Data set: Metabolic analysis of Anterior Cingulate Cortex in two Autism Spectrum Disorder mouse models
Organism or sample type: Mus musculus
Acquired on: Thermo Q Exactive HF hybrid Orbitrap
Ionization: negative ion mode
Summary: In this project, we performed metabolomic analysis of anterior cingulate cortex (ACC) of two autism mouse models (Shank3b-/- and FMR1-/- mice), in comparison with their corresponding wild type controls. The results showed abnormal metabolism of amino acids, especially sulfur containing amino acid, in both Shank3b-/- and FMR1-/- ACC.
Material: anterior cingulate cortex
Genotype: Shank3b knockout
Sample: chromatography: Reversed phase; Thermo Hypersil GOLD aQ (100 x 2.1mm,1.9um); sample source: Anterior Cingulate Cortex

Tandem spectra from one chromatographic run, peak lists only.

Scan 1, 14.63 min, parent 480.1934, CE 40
59.0141	12
78.9591	4
255.2338	100
302.2758	3
303.2338	9
304.2387	2

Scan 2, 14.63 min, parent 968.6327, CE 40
101.1348	12
125.9991	12
227.1304	13
302.2766	43
302.3189	27
303.2333	34
543.2698	13
922.4245	13
968.6382	100

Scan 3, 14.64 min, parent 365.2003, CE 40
119.9814	4
120.9774	100
138.9881	23
302.2979	8
365.1999	31

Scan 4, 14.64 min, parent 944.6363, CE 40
80.9684	41
128.1674	33
239.8343	43
279.2312	42
402.0782	39
461.3145	30
468.0778	38
503.6084	42
589.9798	37
944.6254	100

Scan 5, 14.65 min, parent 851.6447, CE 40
88.9007	11
101.1403	11
119.1019	10
192.8569	9
253.8360	11
259.2448	13
302.3015	11
303.2334	100
417.2129	12
607.3812	23

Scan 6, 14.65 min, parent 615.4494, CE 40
231.1439	2
279.2339	100
302.2897	5
608.4952	2
609.5085	2

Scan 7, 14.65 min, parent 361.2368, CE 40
59.0140	17
279.2339	100
302.2946	2
361.2388	22

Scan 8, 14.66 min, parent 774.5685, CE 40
78.9594	5
84.8957	3
255.2340	100
264.7575	3
279.2339	65
302.2978	6
480.3105	61

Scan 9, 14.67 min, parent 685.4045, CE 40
66.0720	4
78.9591	7
148.8864	4
210.9565	5
302.2945	12
341.9134	4
363.1494	40
365.1267	6
381.1603	100
423.1129	5
441.1263	7
610.8697	4
625.3837	45
656.4970	4

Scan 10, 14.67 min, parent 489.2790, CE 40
161.8027	2
267.0808	7
283.1113	100
300.0774	4
364.1179	2
430.8009	2
474.7482	2

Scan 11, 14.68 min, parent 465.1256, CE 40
59.0138	20
99.9259	14
107.9663	9
116.9290	100
142.9255	26
178.0716	7
233.9117	16
234.9203	8
236.8630	13
237.8703	14
251.9231	38
261.9422	10
302.2835	12
358.2304	7
379.9286	6
406.0916	8
421.1204	74
422.1215	8
465.1252	98

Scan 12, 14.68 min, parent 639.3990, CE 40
78.9595	7
101.0246	3
194.9627	2
224.9726	4
363.1502	34
379.1440	4
381.1597	3
395.1759	100
517.4683	2
579.2034	5
580.2091	2
623.3669	3
639.3984	33

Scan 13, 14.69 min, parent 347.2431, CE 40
59.0140	100
154.8759	24
285.2961	27
302.2902	34
341.1274	28

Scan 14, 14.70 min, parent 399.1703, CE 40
154.9479	100
172.9584	7
399.1716	11

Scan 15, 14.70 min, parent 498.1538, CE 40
54.9877	6
63.0124	6
227.9336	12
238.8093	7
239.9760	7
242.8818	8
244.8653	9
252.9863	6
302.2714	7
394.1430	11
396.1218	17
412.1549	13
414.1318	15
438.1326	53
456.1422	100
470.1609	8
480.2099	8

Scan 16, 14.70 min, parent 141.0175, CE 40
59.0141	100
106.1244	14

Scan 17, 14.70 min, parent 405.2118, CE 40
76.9709	8
180.2088	9
302.2773	10
323.1922	21
391.1978	49
396.9389	8
405.2143	100

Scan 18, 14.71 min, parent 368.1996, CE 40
59.9905	76
105.9933	80
149.1230	96
204.8062	73
293.8374	100

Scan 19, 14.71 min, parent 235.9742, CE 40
59.0141	100
60.0173	2
191.9846	8
208.9513	2
235.9740	4

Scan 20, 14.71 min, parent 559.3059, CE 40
78.9593	54
152.9963	51
230.9997	23
302.2901	40
331.2642	100
427.0747	27
559.3020	78

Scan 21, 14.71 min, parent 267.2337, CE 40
267.1516	1
267.1627	1
267.2339	100
267.3007	1

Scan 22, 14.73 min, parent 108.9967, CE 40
60.9753	7
76.9703	100
90.9860	4
94.9808	28
108.9966	29

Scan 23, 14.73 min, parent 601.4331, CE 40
68.8814	14
144.0271	16
279.2333	100
373.3534	15
425.0384	18

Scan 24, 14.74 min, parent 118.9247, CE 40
101.1335	1
101.9244	7
118.9248	100

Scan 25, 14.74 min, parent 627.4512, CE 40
80.9636	5
115.9209	25
116.9214	11
130.9446	19
302.2765	14
305.2492	100
336.8230	7
363.1502	10
364.1510	14
365.1511	29
381.1619	34
382.1610	32
383.1594	81

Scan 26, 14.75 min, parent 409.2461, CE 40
59.0141	14
78.9593	65
96.9698	6
115.9209	4
152.9963	100
171.0071	3
255.2324	3
302.2926	6

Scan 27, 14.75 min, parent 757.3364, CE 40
78.9593	27
83.9553	19
115.9211	100
130.9444	61
154.0728	21
302.2852	47
309.2788	33
624.4863	22

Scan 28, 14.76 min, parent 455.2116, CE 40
59.0142	100
169.0314	19
243.9737	20
302.2790	39

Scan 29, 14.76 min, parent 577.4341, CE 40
255.2339	100
302.2818	3

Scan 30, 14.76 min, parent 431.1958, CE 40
59.0140	49
78.9592	13
106.1234	4
109.8602	4
116.9290	20
142.9254	16
152.9958	15
160.9364	18
175.9524	4
255.2339	100
302.2902	12
353.8998	4
360.1803	5
404.1758	6
431.1973	67

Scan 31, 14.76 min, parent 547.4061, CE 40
85.9172	2
134.9944	7
136.9735	3
149.0098	3
150.9899	2
161.0096	2
199.9807	1
204.9895	1
285.9669	2
287.1529	9
302.2761	4
303.1823	68
321.1929	4
377.2023	2
531.3721	3
547.4055	100

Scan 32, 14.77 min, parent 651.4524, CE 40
115.9211	21
141.8435	21
255.2341	100
264.9434	26
329.2483	65
404.6918	21

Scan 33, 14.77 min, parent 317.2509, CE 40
110.1475	8
116.9291	39
120.8344	8
199.8506	12
302.2733	16
302.3108	18
317.2495	100

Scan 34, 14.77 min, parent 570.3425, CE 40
78.9593	78
79.9979	18
106.1221	18
127.9416	21
152.9963	100
172.9535	20
186.1367	19
205.1192	21
255.2339	55
265.9988	22
409.2348	85
525.0182	19
556.4856	20

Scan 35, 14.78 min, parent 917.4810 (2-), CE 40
126.0567	3
128.3400	2
134.8566	2
138.0569	2
142.0515	3
148.7185	2
154.0520	3
168.0673	2
180.6444	2
191.3030	2
233.6842	2
290.0884	18
317.2469	2
367.8008	2
472.7667	2
512.1387	2
917.4825	100
1544.8761	16
1545.8569	9

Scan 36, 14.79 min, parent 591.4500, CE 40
255.2338	100
302.2937	3

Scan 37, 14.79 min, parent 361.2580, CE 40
79.9372	4
104.0211	9
105.0176	100
255.2340	59
256.2389	6
302.3055	8

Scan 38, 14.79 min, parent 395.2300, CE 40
59.0141	100
60.0175	8
302.2809	7
336.2095	11

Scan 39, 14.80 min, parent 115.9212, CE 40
99.9261	40
100.9263	1
115.9210	100

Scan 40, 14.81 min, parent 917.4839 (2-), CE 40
126.0567	3
138.0564	3
142.0514	4
154.0514	6
158.3150	2
290.0887	22
302.2938	11
304.1064	3
429.7446	3
733.2639	3
917.4825	100
1339.3550	3
1382.6776	3
1511.4882	3
1544.8572	13
1545.8754	10
1717.5460	3

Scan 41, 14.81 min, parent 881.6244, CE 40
78.9593	5
84.0145	4
210.9566	7
255.2327	12
266.0657	4
363.1490	29
365.1281	7
381.1601	100
625.2751	5
625.3832	89

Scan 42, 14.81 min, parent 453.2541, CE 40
59.0140	100
148.9121	5
218.1759	5
220.2189	6
256.2365	6
302.3020	19
303.1859	6
344.0012	6
393.2347	14
402.9981	6

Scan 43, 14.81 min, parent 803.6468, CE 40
255.2339	100
547.4053	4

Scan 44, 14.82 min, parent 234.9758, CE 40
59.0141	100
148.9394	3
190.9864	3
207.9532	5
234.9760	3

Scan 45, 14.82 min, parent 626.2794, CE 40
99.9268	2
100.9340	5
115.9212	100
130.9446	59
175.1544	2
210.9550	3
302.2961	6
363.1522	9
364.1510	15
366.1283	3
381.1602	33
382.1623	45
420.4805	2

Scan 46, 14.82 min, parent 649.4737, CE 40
255.2339	100
255.2650	4
302.2877	3

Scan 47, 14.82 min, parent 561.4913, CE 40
73.0761	54
96.8808	45
282.2591	42
302.2769	100
358.1288	42
507.3581	48

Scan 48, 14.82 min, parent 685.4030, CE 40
67.9038	6
270.9200	7
280.2435	6
312.3030	6
363.1507	28
381.1602	100
423.1191	13
441.1264	12
625.3839	47

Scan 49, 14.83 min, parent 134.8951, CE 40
99.9262	6
117.9196	1
120.9775	1
134.8951	100

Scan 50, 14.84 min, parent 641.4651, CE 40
123.8520	7
220.7925	8
305.2489	100
342.0463	8
395.1798	12
397.1733	31
587.1145	9

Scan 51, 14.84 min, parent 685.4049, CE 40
60.9241	5
65.0158	5
78.9593	5
202.9914	5
210.9565	7
302.3063	15
363.1503	37
365.1300	10
381.1091	9
381.1599	100
423.1150	9
625.3842	49
